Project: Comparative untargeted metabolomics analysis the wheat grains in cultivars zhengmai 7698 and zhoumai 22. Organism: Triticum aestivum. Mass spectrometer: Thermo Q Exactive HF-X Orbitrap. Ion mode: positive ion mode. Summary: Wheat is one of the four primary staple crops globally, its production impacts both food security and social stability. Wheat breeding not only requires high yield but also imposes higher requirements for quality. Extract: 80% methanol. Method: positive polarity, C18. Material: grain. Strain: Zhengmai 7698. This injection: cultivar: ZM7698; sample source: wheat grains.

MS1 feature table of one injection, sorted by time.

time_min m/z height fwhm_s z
1.21 336.8438 1.4e7 3 -
1.21 237.0404 1.4e7 2 -
1.21 488.7893 9.6e6 3 1
1.21 223.0247 9.5e6 2 -
1.21 199.0846 8.9e6 3 -
1.21 404.8278 7.8e6 2 1
1.21 355.8144 5.1e6 2 -
1.21 354.8163 4.9e6 3 -
1.21 572.7513 4.5e6 2 -
1.21 285.8576 3.4e6 3 -
1.21 323.8136 3.3e6 2 -
1.21 352.8161 3.3e6 2 -
1.22 190.9121 8.2e6 3 -
1.22 510.7836 4.7e6 3 -
1.22 390.9475 3.3e6 2 -
1.23 626.6927 2.5e7 2 -
1.23 442.7961 2.3e7 3 1
1.23 546.7278 1.7e7 2 -
1.23 628.6909 1.5e7 2 -
1.23 710.6540 1.4e7 2 -
1.23 231.9887 1.3e7 3 1
1.23 610.7189 1.1e7 3 -
1.23 358.8348 1.1e7 4 -
1.23 294.8433 1.1e7 3 -
1.23 796.6139 8.6e6 2 -
1.23 794.6151 8.4e6 2 -
1.23 694.6802 8.1e6 2 -
1.23 712.6523 8.1e6 2 -
1.23 462.7661 7.4e6 3 -
1.23 878.5766 6.7e6 2 -
1.23 612.7171 6.5e6 3 -
1.23 778.6417 5.0e6 3 -
1.23 696.6785 4.4e6 2 -
1.23 630.6895 4.2e6 2 -
1.23 862.6030 4.2e6 2 -
1.23 780.6402 3.5e6 3 -
1.23 864.6019 3.5e6 2 -
1.23 360.8327 3.3e6 4 -
1.24 628.7792 1.8e7 2 -
1.24 460.8565 1.4e7 2 -
